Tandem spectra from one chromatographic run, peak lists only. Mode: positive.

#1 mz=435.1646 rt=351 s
107.0856 : 7
119.0857 : 9
189.0912 : 9
225.1283 : 8
241.1230 : 7
251.1459 : 7
283.1329 : 7
311.1640 : 8
325.1430 : 9
343.1531 : 8
353.1745 : 10
371.1474 : 12
371.1891 : 9
389.1562 : 9
399.1372 : 8
399.1856 : 8
417.1488 : 19
435.1614 : 100

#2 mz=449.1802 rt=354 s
123.0805 : 9
135.0809 : 10
147.0806 : 9
157.1019 : 9
173.0963 : 9
199.1121 : 8
215.1073 : 9
311.1644 : 9
325.1438 : 10
339.1605 : 11
367.1521 : 12
367.1919 : 8
371.1477 : 11
385.1620 : 18
413.1519 : 11
413.2078 : 11
431.1679 : 24
449.1851 : 100

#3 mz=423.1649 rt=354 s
135.0804 : 16
157.1017 : 15
187.1122 : 14
253.1217 : 16
271.1329 : 18
299.1277 : 19
313.1432 : 22
317.1382 : 17
341.1439 : 19
341.1710 : 18
359.1483 : 22
359.1865 : 19
377.1573 : 16
387.1371 : 22
387.1866 : 19
405.1478 : 32
405.1935 : 16
423.1620 : 100

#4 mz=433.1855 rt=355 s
107.0857 : 11
109.0651 : 12
119.0855 : 12
135.0804 : 11
157.1014 : 11
159.0807 : 11
229.1233 : 11
281.1531 : 12
309.1482 : 12
323.1653 : 12
351.1598 : 13
355.1555 : 12
369.1701 : 14
387.1827 : 13
397.1630 : 16
415.1360 : 14
415.1808 : 20
433.1888 : 100

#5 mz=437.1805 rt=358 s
107.0856 : 17
151.0759 : 14
159.0807 : 13
171.1170 : 17
229.1226 : 13
239.1441 : 15
253.1225 : 15
299.1637 : 14
313.1441 : 18
327.1593 : 17
341.1384 : 18
355.1544 : 23
359.1493 : 13
373.1646 : 25
391.1775 : 16
401.1552 : 24
419.1693 : 34
437.1845 : 100

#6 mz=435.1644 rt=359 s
89.0598 : 8
107.0857 : 9
157.1011 : 7
159.0813 : 8
199.1122 : 9
283.1315 : 7
297.1468 : 8
325.1416 : 9
329.1734 : 8
353.1363 : 9
353.1734 : 13
371.1476 : 11
371.1860 : 11
389.1568 : 10
399.1857 : 10
417.1430 : 15
417.1908 : 15
435.1606 : 100

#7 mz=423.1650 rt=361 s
119.0856 : 15
161.0967 : 17
173.0962 : 19
229.1227 : 17
253.1242 : 15
299.1269 : 20
313.1423 : 19
341.1368 : 23
341.1741 : 23
345.1305 : 16
359.1489 : 24
359.1862 : 21
377.1573 : 21
387.1380 : 16
387.1853 : 17
405.1462 : 28
405.1906 : 19
423.1607 : 100

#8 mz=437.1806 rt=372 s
107.0856 : 16
145.1012 : 16
159.0809 : 15
253.1246 : 14
271.1336 : 16
285.1488 : 15
313.1440 : 17
327.1598 : 17
341.1389 : 17
355.1539 : 14
355.1910 : 15
359.1473 : 14
373.1638 : 26
391.1742 : 16
401.1548 : 20
401.2069 : 14
419.1666 : 30
437.1837 : 100

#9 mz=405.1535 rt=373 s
107.0856 : 7
157.1012 : 7
171.1170 : 7
211.1130 : 7
253.1229 : 8
281.1539 : 7
295.1699 : 7
313.1441 : 8
323.1649 : 9
327.1597 : 8
341.1382 : 10
341.1757 : 16
359.1477 : 7
359.1862 : 9
369.1705 : 16
387.1425 : 16
387.1812 : 17
405.1523 : 100

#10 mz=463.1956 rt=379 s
107.0857 : 54
109.0650 : 43
119.0858 : 56
131.0856 : 49
135.0808 : 45
143.0859 : 48
157.1014 : 61
173.0963 : 44
187.1116 : 52
201.0914 : 39
293.1548 : 44
307.1698 : 42
339.1588 : 59
353.1757 : 43
381.1682 : 41
399.1807 : 73
427.1723 : 46
445.1841 : 100

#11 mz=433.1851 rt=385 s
119.0859 : 37
171.1171 : 40
173.0964 : 36
183.1172 : 38
187.1120 : 38
189.0910 : 36
199.1120 : 39
267.1385 : 43
309.1485 : 38
323.1626 : 44
341.1761 : 41
351.1586 : 39
355.1544 : 35
369.1700 : 77
387.1806 : 56
397.1608 : 58
401.1578 : 35
415.1741 : 100

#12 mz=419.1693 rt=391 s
105.0698 : 5
107.0856 : 5
185.0965 : 5
295.1683 : 6
309.1479 : 7
309.1848 : 5
313.1425 : 5
327.1589 : 7
337.1794 : 5
341.1378 : 6
355.1540 : 9
355.1918 : 9
373.1618 : 8
383.1424 : 5
383.1890 : 7
401.1509 : 13
401.1964 : 11
419.1673 : 100

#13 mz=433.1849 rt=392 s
95.0858 : 7
107.0858 : 6
119.0859 : 6
145.1014 : 8
157.1014 : 7
173.0960 : 8
267.1379 : 7
309.1488 : 6
323.1653 : 9
327.1597 : 7
337.1434 : 6
341.1759 : 7
351.1592 : 7
369.1699 : 14
387.1819 : 8
397.1624 : 9
415.1724 : 18
433.1901 : 100

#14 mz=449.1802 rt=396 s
107.0856 : 10
119.0853 : 8
135.0799 : 9
147.0797 : 8
157.1007 : 9
159.1162 : 8
171.1160 : 9
175.1109 : 8
177.0903 : 8
311.1631 : 9
385.1616 : 9
385.2000 : 9
387.1766 : 8
413.1540 : 9
413.2008 : 11
431.1593 : 16
431.2070 : 10
449.1753 : 100

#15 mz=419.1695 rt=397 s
107.0854 : 8
109.0647 : 6
121.1011 : 6
145.1009 : 6
161.0959 : 6
253.1221 : 6
295.1318 : 6
295.1685 : 6
337.1788 : 10
355.1561 : 10
355.1895 : 11
357.1680 : 7
373.1625 : 9
383.1456 : 7
383.1902 : 9
401.1537 : 18
401.1971 : 10
419.1662 : 100

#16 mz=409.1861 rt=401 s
157.1011 : 34
159.1166 : 25
187.1115 : 28
225.1279 : 30
229.1228 : 27
243.1384 : 28
285.1489 : 47
299.1644 : 36
303.1592 : 27
313.1438 : 28
317.1750 : 26
327.1600 : 38
331.1548 : 31
345.1704 : 53
355.1543 : 28
373.1637 : 48
391.1756 : 56
409.1912 : 100

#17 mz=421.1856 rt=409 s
135.0806 : 11
171.1163 : 12
189.0908 : 12
255.1375 : 11
269.1540 : 12
283.1328 : 11
297.1491 : 16
311.1648 : 11
315.1606 : 12
329.1758 : 11
339.1593 : 14
343.1546 : 12
357.1680 : 20
375.1813 : 13
385.1624 : 17
385.2039 : 11
403.1737 : 22
421.1888 : 100

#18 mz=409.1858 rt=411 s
109.0649 : 27
119.0856 : 35
157.1014 : 26
171.1173 : 27
229.1218 : 28
243.1386 : 28
285.1490 : 46
299.1649 : 39
313.1435 : 31
327.1595 : 42
331.1545 : 39
345.1701 : 49
355.1546 : 30
363.1838 : 37
373.1627 : 53
374.1651 : 31
391.1725 : 68
409.1912 : 100

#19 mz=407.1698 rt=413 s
107.0857 : 13
145.1013 : 13
157.1010 : 12
199.1111 : 13
243.1386 : 12
269.1531 : 12
283.1367 : 12
283.1668 : 13
325.1440 : 13
329.1380 : 12
343.1559 : 16
343.1888 : 18
361.1633 : 16
371.1875 : 22
375.1449 : 12
389.1548 : 27
389.2048 : 16
407.1680 : 100

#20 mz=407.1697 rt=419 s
95.0858 : 12
107.0859 : 14
185.1322 : 13
227.1066 : 12
255.1393 : 12
269.1542 : 13
283.1334 : 12
283.1698 : 16
297.1491 : 11
315.1584 : 11
325.1432 : 12
325.1804 : 18
343.1537 : 14
343.1907 : 24
371.1869 : 18
389.1536 : 22
389.2007 : 24
407.1675 : 100

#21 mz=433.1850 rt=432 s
93.0699 : 6
95.0855 : 7
105.0701 : 7
107.0854 : 7
123.0805 : 6
157.1018 : 6
159.1169 : 6
161.0962 : 7
171.1169 : 6
323.1638 : 6
351.1960 : 7
369.2067 : 8
397.1627 : 7
397.2067 : 11
401.1592 : 6
415.1666 : 12
415.2230 : 11
433.1835 : 100

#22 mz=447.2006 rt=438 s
95.0856 : 9
107.0857 : 12
109.0649 : 8
119.0858 : 9
121.1012 : 12
133.1016 : 7
145.1016 : 8
157.1012 : 10
161.0964 : 8
209.1326 : 9
281.1534 : 9
323.1638 : 8
337.1802 : 7
365.1745 : 8
383.1851 : 12
383.2238 : 7
429.1860 : 16
447.2067 : 100

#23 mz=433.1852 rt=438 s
107.0856 : 9
119.0853 : 6
123.0801 : 6
145.1014 : 7
157.1012 : 7
159.1163 : 6
173.0965 : 7
187.1113 : 6
309.1485 : 6
327.1582 : 7
351.1962 : 7
369.1694 : 6
369.2100 : 9
387.1799 : 8
401.1555 : 8
415.1648 : 13
415.2222 : 11
433.1823 : 100

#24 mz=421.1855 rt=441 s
95.0856 : 11
107.0856 : 11
121.1011 : 12
123.0804 : 10
145.1011 : 11
157.1014 : 10
171.1167 : 11
283.1693 : 11
325.1791 : 10
339.1578 : 10
343.1540 : 15
357.1694 : 16
375.1787 : 10
385.1615 : 12
385.2019 : 11
403.1689 : 18
403.2213 : 15
421.1833 : 100

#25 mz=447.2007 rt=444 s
95.0859 : 9
109.0649 : 8
119.0856 : 9
123.0806 : 9
133.1010 : 8
135.0806 : 8
145.1011 : 9
161.0958 : 7
173.0961 : 9
225.1288 : 7
323.1651 : 9
383.1859 : 11
385.1985 : 7
387.1818 : 7
401.1971 : 9
429.1895 : 12
429.2323 : 11
447.2053 : 100

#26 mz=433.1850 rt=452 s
95.0489 : 7
95.0852 : 7
107.0852 : 8
119.0852 : 8
121.1007 : 7
133.1009 : 9
135.0805 : 7
145.1007 : 10
189.0899 : 7
309.1838 : 7
323.1997 : 8
369.1670 : 8
369.2055 : 8
397.1988 : 8
401.1545 : 9
415.1638 : 13
415.2176 : 15
433.1810 : 100

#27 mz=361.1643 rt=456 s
145.1017 : 8
159.1170 : 7
171.1166 : 9
209.1330 : 8
213.1270 : 7
255.1388 : 7
269.1537 : 11
283.1330 : 8
283.1685 : 7
297.1483 : 10
297.1852 : 8
301.1445 : 8
315.1589 : 15
315.1961 : 10
325.1795 : 9
343.1534 : 18
343.1910 : 15
361.1627 : 100

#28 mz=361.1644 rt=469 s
133.1013 : 8
157.1011 : 8
171.1171 : 8
183.1168 : 8
209.1330 : 9
213.1279 : 8
255.1376 : 11
269.1532 : 11
283.1692 : 8
297.1490 : 12
297.1849 : 16
301.1435 : 8
315.1588 : 14
315.1954 : 9
325.1803 : 10
343.1537 : 20
343.1912 : 17
361.1626 : 100

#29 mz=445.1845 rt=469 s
81.0701 : 55
105.0701 : 54
107.0858 : 53
109.1015 : 75
121.1010 : 65
133.1013 : 70
147.0813 : 61
157.1010 : 77
159.1173 : 76
171.1176 : 78
173.1335 : 64
175.1115 : 69
197.1331 : 73
211.1118 : 64
381.2079 : 64
409.2000 : 63
413.1557 : 54
427.2112 : 100

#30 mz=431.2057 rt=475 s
81.0703 : 52
93.0698 : 49
95.0857 : 55
107.0856 : 63
109.0651 : 51
121.1012 : 50
123.0806 : 52
145.1013 : 55
159.1175 : 47
161.0965 : 55
171.1173 : 46
175.1118 : 44
197.1333 : 45
201.1271 : 44
387.1796 : 53
395.1822 : 44
413.1913 : 100
413.2352 : 74

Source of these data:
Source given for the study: environmental samples
Acquired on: Q Exactive
Method: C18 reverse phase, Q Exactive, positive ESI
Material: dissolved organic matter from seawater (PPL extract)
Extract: solid phase extraction (PPL), methanol
Title: Lab ETNP 2017 and 2018
